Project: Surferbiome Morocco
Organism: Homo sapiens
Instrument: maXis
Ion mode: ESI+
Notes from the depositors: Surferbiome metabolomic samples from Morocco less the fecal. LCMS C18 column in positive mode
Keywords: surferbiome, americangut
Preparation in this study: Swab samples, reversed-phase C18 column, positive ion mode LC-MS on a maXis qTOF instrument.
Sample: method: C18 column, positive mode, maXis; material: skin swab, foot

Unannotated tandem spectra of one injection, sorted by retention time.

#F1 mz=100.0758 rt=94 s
100.078 999
100.111 124
100.051 104
99.046 99

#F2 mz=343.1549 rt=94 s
163.075 999
164.073 924
105.033 805
286.132 403
225.106 393
327.203 373
181.042 348
164.117 343
217.081 333
177.109 328

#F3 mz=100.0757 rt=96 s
100.076 999
91.531 179
93.685 151

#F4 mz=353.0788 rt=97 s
353.079 999
241.099 690
181.089 585
222.993 569
163.113 520
217.222 487
351.220 471
117.090 447
183.122 447
195.093 447

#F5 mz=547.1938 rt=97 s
337.104 999
233.080 217
339.122 101
269.102 96
134.039 87
213.110 86
203.913 83
234.082 81
262.120 81
337.177 81

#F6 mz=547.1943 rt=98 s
337.103 999
338.107 390
233.079 215
293.969 87
298.026 84
337.160 82
211.032 80
254.099 80
340.106 80
365.090 80

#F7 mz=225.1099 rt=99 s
225.108 999
139.049 421
204.044 397
149.059 344
100.075 311
191.064 311
127.978 306
166.084 282
107.086 277
88.043 272

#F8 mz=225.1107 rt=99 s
209.153 999
161.101 990
183.095 699
101.060 672
162.155 654
123.120 645
113.066 627
155.067 599
168.025 581
110.065 572

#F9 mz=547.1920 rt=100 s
337.104 999
233.083 222
338.103 219
261.159 109
477.048 109
118.086 104
307.102 97
339.113 97
155.905 92
221.047 91

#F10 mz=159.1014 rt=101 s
141.088 999
113.093 585
97.067 579
159.099 554
147.061 530
106.994 414
123.084 408
98.073 402
135.951 396
95.083 390

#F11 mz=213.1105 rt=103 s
149.059 999
106.038 439
191.067 375
151.081 370
140.047 312
165.056 312
84.965 307
91.058 307
167.018 302
150.064 297

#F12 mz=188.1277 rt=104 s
188.127 999
115.110 710
142.124 584
153.093 459
163.123 452
109.062 446
99.079 440
123.080 434
75.027 421
164.121 402

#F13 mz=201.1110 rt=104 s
183.102 999
184.106 774
165.096 697
139.108 556
168.040 542
91.057 535
114.097 506
178.963 506
99.044 471
139.076 457

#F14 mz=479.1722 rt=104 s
167.077 999
185.085 908
227.092 818
235.132 802
203.072 787
153.061 613
209.080 590
100.111 560
251.080 545
229.096 538

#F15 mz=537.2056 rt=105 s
337.104 999
338.103 507
225.105 352
217.078 131
185.110 129
213.110 124
172.071 120
149.098 117
163.075 117
223.098 113

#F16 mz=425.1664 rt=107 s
223.092 999
135.084 582
225.114 480
407.093 359
95.962 340
291.042 340
139.042 335
124.909 330
198.994 330
165.059 320

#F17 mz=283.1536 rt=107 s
283.151 999
259.056 630
265.138 573
265.164 528
183.004 515
125.100 490
133.091 490
111.081 407
179.000 394
183.997 394

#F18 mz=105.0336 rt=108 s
105.033 999
90.018 369
97.030 331

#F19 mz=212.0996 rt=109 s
149.060 999
105.033 407
150.064 205
193.129 173
143.997 104
157.094 100
188.034 99
107.091 91
150.082 90
106.041 86

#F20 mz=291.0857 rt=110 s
123.045 999
105.031 828
161.059 775
263.061 561
139.039 532
179.098 526
220.111 455
276.262 449
165.050 438
246.107 431

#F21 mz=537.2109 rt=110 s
337.105 999
338.108 309
225.114 285
283.154 188
381.113 156
237.112 149
302.999 149
120.079 145
403.959 139
175.075 137

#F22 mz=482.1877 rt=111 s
120.075 999
271.112 864
254.067 810
282.168 783
205.076 684
318.104 666
134.055 648
243.116 630
313.083 630
197.076 621

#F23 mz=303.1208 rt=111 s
137.060 999
137.094 226
138.063 182
251.122 177
254.079 168
242.143 161
85.944 158
113.060 156
222.050 156
173.091 151

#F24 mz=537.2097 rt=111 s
337.107 999
338.110 461
339.111 217
225.107 193
283.107 190
205.954 149
340.137 147
186.091 125
267.146 120
138.064 116

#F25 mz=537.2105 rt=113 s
337.104 999
338.110 255
188.131 173
225.117 159
535.647 141
481.074 136
226.109 132
280.158 132
205.036 120
231.053 120

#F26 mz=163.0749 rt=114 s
163.074 999
105.033 799
145.083 669
112.011 367
131.971 349
90.054 302
122.059 293
97.988 288
144.842 283
103.063 270

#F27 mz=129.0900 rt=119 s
111.081 999
129.091 922
111.047 440
83.088 413
111.096 259
84.089 245
113.962 245
110.057 241
112.083 223

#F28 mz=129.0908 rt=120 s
129.090 999
83.087 833
119.010 547
102.098 446
111.083 399
87.946 345
111.974 327
89.057 291
111.043 274

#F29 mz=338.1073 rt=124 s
338.107 999
206.059 712
137.060 632
84.062 337
263.113 316
169.085 312
157.079 303
277.079 299
305.179 278
309.130 278

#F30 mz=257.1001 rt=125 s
257.099 999
163.075 333
137.059 293
241.148 265
117.091 216
164.086 154
239.198 154
221.104 130
153.094 124
85.064 121

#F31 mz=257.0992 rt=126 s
257.101 999
163.076 481
101.060 294
137.060 278
183.103 270
239.129 250
165.093 242
235.052 219
177.095 208
208.068 198

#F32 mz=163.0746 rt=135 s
163.075 999
160.048 444
140.983 405
116.974 389
83.095 377
105.035 361
139.979 344
107.083 328
145.048 328
137.071 322

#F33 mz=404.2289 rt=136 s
207.137 999
225.148 940
208.143 623
203.138 582
201.128 410
385.201 403
137.094 393
123.116 376
125.057 376
233.078 313

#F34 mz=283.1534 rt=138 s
283.152 999
137.096 588
167.070 555
161.096 526
127.078 502
259.025 502
249.153 492
99.046 454
247.133 454
233.076 406

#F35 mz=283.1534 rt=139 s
283.153 999
265.144 369
209.127 213
185.093 204
125.065 176
172.062 172
123.085 167
87.044 165
137.132 165
155.078 160

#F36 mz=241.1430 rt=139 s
241.141 999
107.083 427
143.108 416
149.096 416
223.095 378
164.078 347
199.170 305
125.095 297
159.074 286
141.094 278

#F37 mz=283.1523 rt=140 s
283.152 999
265.141 489
247.128 475
249.150 385
187.111 323
249.111 323
83.088 319
261.082 305
209.124 298
139.075 267

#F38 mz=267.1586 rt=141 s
267.157 999
187.094 751
231.132 687
95.055 655
173.181 623
175.138 616
210.083 583
180.108 567
86.094 559
144.097 543

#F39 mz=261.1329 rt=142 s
261.131 999
243.124 992
207.101 765
143.113 758
213.110 758
125.062 744
187.095 710
225.111 696
123.080 682
105.031 600

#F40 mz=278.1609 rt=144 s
207.135 999
173.080 952
261.137 952
243.157 840
225.144 708
261.169 609
243.127 582
219.101 576
244.166 549
233.129 496

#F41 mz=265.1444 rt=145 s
265.142 999
193.081 367
173.096 306
175.133 267
258.077 245
183.141 223
193.118 214
164.117 206
244.074 206
161.134 203

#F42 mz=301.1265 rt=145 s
301.125 999
285.131 436
267.124 329
258.167 316
86.101 240
229.078 212
137.094 207
243.177 201
245.047 201
268.125 199

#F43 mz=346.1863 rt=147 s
149.097 999
107.049 802
173.060 474
311.196 474
313.170 474
275.120 463
163.079 455
211.076 420
346.181 378
180.082 366

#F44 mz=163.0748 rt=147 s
163.074 999
105.032 693
131.050 570
138.158 509
140.017 398
87.078 392
122.068 392
140.076 374
147.083 362
128.113 349

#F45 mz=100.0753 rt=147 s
100.075 999
83.048 311
78.896 26

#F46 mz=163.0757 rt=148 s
151.072 999
163.074 969
139.980 927
109.054 421
100.065 373
127.075 349
126.004 331
98.986 325
107.085 313
131.048 307

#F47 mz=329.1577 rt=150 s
149.059 999
107.050 620
149.097 352
215.103 189
327.177 170
105.034 156
257.113 151
197.093 149
233.115 149
233.079 142

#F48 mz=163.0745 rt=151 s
163.075 999
105.034 361
148.066 316
94.065 305
115.053 294
145.122 294
120.994 289
122.083 289
127.113 289
98.976 283

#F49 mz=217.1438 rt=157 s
217.142 999
201.115 274
125.095 219
183.102 210
199.098 134
101.046 127
165.090 121
98.107 119
204.050 115
135.051 112

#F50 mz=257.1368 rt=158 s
257.134 999
163.074 633
97.067 366
221.113 360
78.981 232
158.110 190
240.133 183
106.085 178
239.159 178
105.033 175

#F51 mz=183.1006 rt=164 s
183.098 999
123.079 871
165.091 467
162.056 461
167.103 461
153.049 444
137.095 432
107.080 427
123.118 415
147.086 409

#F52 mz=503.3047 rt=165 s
503.304 999
133.088 635
177.112 467
89.059 451
459.271 312
178.109 274
261.110 247
295.152 244
175.092 239
501.211 239

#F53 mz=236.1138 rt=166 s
159.066 999
173.120 335
217.122 324
108.087 316
131.087 304
221.059 296
85.036 292
92.048 292
207.114 280
111.040 265

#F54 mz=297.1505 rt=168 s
159.076 999
279.141 936
218.072 887
237.091 873
261.130 740
281.145 587
280.238 538
151.044 531
187.106 531
290.111 531

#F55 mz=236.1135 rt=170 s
159.064 999
173.114 352
103.042 261
144.023 257
133.099 240
177.123 240
106.069 230
136.053 227
207.059 217
194.079 210

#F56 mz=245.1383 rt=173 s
245.137 999
227.129 368
209.117 320
189.114 311
109.102 296
163.105 195
229.149 177
191.143 158
78.896 156
110.107 151

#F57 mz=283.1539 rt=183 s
99.045 999
114.092 863
125.064 733
283.151 703
191.106 638
167.073 618
165.089 557
183.100 552
205.120 527
265.145 482

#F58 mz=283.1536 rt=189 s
267.159 999
161.097 896
121.067 834
167.067 814
121.103 793
108.052 772
97.067 752
149.097 752
122.072 721
249.178 721

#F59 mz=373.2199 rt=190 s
123.079 999
149.055 959
211.168 959
341.202 885
297.165 845
309.213 837
291.201 828
125.096 747
339.185 731
261.098 707

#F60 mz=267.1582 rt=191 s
267.155 999
249.156 469
189.132 447
231.134 442
147.112 433
153.090 420
104.995 367
214.072 367
231.177 349
207.071 340
